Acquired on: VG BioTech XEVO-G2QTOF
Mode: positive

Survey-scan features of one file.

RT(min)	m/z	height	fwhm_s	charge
5.24	1204.038	9.1e2	1	2
5.24	550.333	7.8e2	1	-
5.25	531.198	5.9e2	1	-
5.25	900.897	8.1e2	1	2
5.25	439.282	6.7e2	2	-
5.25	470.256	8.5e2	1	-
5.25	900.400	7.6e2	1	2
5.25	550.340	7.0e2	0	-
5.25	776.338	1.1e3	1	1
5.25	908.388	6.0e2	2	-
5.26	1056.491	7.1e2	1	-
5.26	1094.551	5.5e2	2	1
5.26	1193.519	1.2e3	1	1
5.26	1089.503	1.1e3	2	1
5.26	284.173	9.6e2	3	1
5.26	1212.531	7.9e2	2	1
5.26	1191.502	5.7e2	2	-
5.26	1128.555	7.8e2	1	-
5.26	488.264	6.5e2	1	-
5.26	908.401	5.9e2	1	2
5.26	1208.511	2.1e3	2	1
5.26	381.135	1.6e3	3	-
5.26	1192.508	1.5e3	2	-
5.26	467.231	9.2e2	1	-
5.26	434.238	6.2e2	2	-
5.26	973.526	6.1e2	1	-
5.27	470.264	8.8e2	4	-
5.27	1169.475	5.6e2	2	-
5.27	1113.544	6.4e2	1	-
5.27	1107.509	6.3e2	1	-
5.27	1129.554	6.0e2	1	-
5.27	938.513	1.9e3	2	1
5.27	549.213	1.8e3	3	1
5.27	452.251	1.2e3	3	-
5.27	433.235	1.7e3	3	-
5.27	1053.480	1.2e3	3	-
5.27	483.220	7.9e2	1	-
5.27	1087.473	6.7e2	1	-
5.27	1105.498	2.0e3	2	-
5.27	531.204	1.4e3	2	-
5.27	1106.523	9.8e2	1	-
5.27	1128.556	5.6e2	1	-
5.28	1202.439	1.7e3	1	1
5.28	470.252	8.0e2	3	-
5.28	1190.506	6.2e2	2	-
5.28	415.226	1.2e3	3	-
5.28	1105.528	8.4e2	1	-
5.28	569.221	6.8e2	2	-
5.28	201.160	5.8e2	2	-
5.28	265.158	1.8e3	4	-
5.28	1186.444	1.1e3	1	-
5.28	1190.489	6.7e2	2	-
5.28	143.106	6.0e2	3	-
5.28	1209.538	6.4e2	1	-
5.28	1051.464	1.2e3	2	1
5.28	1122.509	1.0e3	1	1
5.28	569.229	8.1e2	3	1
5.28	1104.497	6.4e2	1	-
5.29	1203.473	1.3e3	1	-
5.29	445.315	6.4e2	4	-
5.29	1105.479	9.1e2	1	-
5.29	423.269	6.2e2	1	-
5.29	1183.431	5.7e2	2	-
5.29	776.328	8.2e2	1	-
5.29	421.262	6.4e2	1	-
5.29	1166.446	6.4e2	1	1
5.29	1033.469	5.8e2	1	-
5.29	503.265	1.3e3	3	-
5.29	1067.470	8.6e2	3	-
5.29	1166.426	5.8e2	1	-
5.29	1085.469	1.3e3	3	-
5.29	1122.504	9.2e2	2	1
5.30	548.205	1.1e3	2	-
5.30	1105.514	9.1e2	1	-
5.30	379.116	5.8e2	2	-
5.30	468.242	5.6e2	3	-
5.30	796.355	1.8e3	2	-
5.30	1051.455	8.5e2	1	-
5.30	281.153	6.8e2	2	-
5.30	531.210	6.4e2	1	-
5.30	777.341	5.7e2	2	-
5.30	299.164	1.5e3	4	-
5.30	1165.419	9.3e2	1	-
5.30	1167.432	7.4e2	2	-
5.30	1086.473	6.4e2	3	-
5.30	201.163	7.0e2	5	-
5.30	126.099	6.1e2	3	-
5.30	370.663	5.6e2	2	2
5.30	1183.449	6.8e2	2	-
5.31	431.214	5.6e2	2	-
5.31	486.255	8.6e2	2	-
5.31	1165.440	8.3e2	3	-
5.31	265.161	7.1e2	1	-
5.31	797.349	6.4e2	2	-
5.31	219.174	6.0e2	2	-
5.31	397.130	2.0e3	3	-
5.31	1070.497	8.1e2	1	-
5.31	468.238	5.7e2	1	-
5.32	1187.481	6.7e2	4	-
5.32	425.304	5.9e2	3	-
5.32	449.223	9.3e2	1	-
5.32	1202.434	1.1e3	1	-
5.32	591.267	6.3e2	1	-
5.32	443.315	5.7e2	3	-
5.32	1069.459	5.6e2	1	-
5.32	1324.161	6.7e2	3	-
5.32	313.253	6.1e2	2	-
5.33	1104.480	1.3e3	2	-
5.33	795.376	9.5e2	1	-
5.33	471.277	8.1e2	2	-
5.33	721.321	7.0e2	1	-
5.34	213.065	1.2e3	3	-
5.34	158.960	5.8e2	2	-
5.34	435.256	6.3e2	1	-
5.34	457.289	1.1e3	1	1
5.34	471.269	7.7e2	2	-
5.34	451.231	6.3e2	1	-
5.35	606.267	5.8e2	2	-
5.35	421.269	2.2e3	2	1
5.35	551.234	1.3e3	1	1
5.35	457.295	1.3e3	1	-
5.35	440.293	6.1e2	1	-
5.36	807.337	6.7e2	1	1
5.36	740.317	5.8e2	1	-
5.36	740.351	5.7e2	1	-
5.36	794.363	9.0e2	1	-
5.36	533.228	5.8e2	1	-
5.36	342.155	8.1e2	2	-
5.36	1122.477	6.2e2	1	-
5.36	551.239	1.8e3	2	-
5.36	1049.481	1.2e3	1	-
5.36	1049.432	1.1e3	1	-
5.36	470.242	7.8e2	2	-
5.36	569.240	5.7e2	2	-
5.36	487.257	1.8e3	7	-
5.37	1183.464	8.6e2	1	-
5.37	1165.468	6.2e2	1	-
5.37	1031.436	5.8e2	1	-
5.37	433.228	8.3e2	2	-
5.37	567.216	1.3e3	2	1
5.37	432.225	1.2e3	1	-
5.37	721.323	6.1e2	2	-
5.37	451.238	2.0e3	1	1
5.37	1013.436	6.2e2	2	-
5.37	413.210	1.2e3	4	1
5.37	470.247	8.6e2	1	-
5.38	1051.451	1.1e3	2	1
5.38	567.201	6.6e2	1	-
5.38	487.252	1.4e3	1	-
5.38	530.193	1.1e3	3	-
5.38	1069.460	8.5e2	2	-
5.38	1088.488	6.0e2	4	1
5.38	1129.414	1.3e3	1	-
5.38	451.247	1.1e3	1	1
5.38	505.272	1.0e3	1	-
5.38	1104.521	1.0e3	1	-
5.38	487.274	7.5e2	1	-
5.38	1105.477	6.9e2	1	-
5.38	1051.472	6.2e2	2	-
5.38	1147.410	1.7e3	1	-
5.38	1147.440	1.1e3	1	1
5.39	432.232	7.8e2	1	-
5.39	1152.988	6.5e2	2	-
5.39	1461.591	5.8e2	1	2
5.39	1184.426	1.7e3	1	-
5.39	1068.450	1.4e3	1	-
5.39	503.210	9.5e2	2	-
5.39	1130.423	7.9e2	2	-
5.39	969.503	6.6e2	1	-
5.39	1071.474	5.9e2	1	-
5.39	453.256	5.7e2	1	-
5.39	450.235	2.1e3	7	-
5.39	1205.472	1.2e3	1	-
5.39	1068.488	8.3e2	1	-
5.39	1023.543	7.3e2	2	-
5.39	987.500	6.7e2	1	1
5.39	1184.466	1.7e3	1	-
5.39	1147.427	1.3e3	1	1
5.39	1069.474	1.0e3	1	-
5.39	1168.449	7.2e2	1	-
5.39	1493.557	6.6e2	2	-
5.40	1167.430	1.2e3	2	-
5.40	1005.537	8.3e2	2	-
5.40	505.266	1.2e3	1	-
5.40	1129.396	1.0e3	2	-
5.40	1106.480	5.7e2	2	-
5.40	1313.574	6.9e2	1	1
5.40	1454.102	6.8e2	1	-
5.40	1192.446	9.1e2	2	1
5.40	1202.970	8.5e2	1	-
5.40	432.219	7.4e2	2	-
5.40	483.223	7.0e2	4	-
5.41	1152.955	7.4e2	1	-
5.41	719.337	5.9e2	1	-
5.41	451.239	8.9e2	3	-
5.41	455.268	8.0e2	1	-
5.41	143.070	7.1e2	1	-
5.41	1251.652	6.5e2	1	-
5.41	1233.629	5.5e2	2	-
5.41	1087.478	1.8e3	1	1
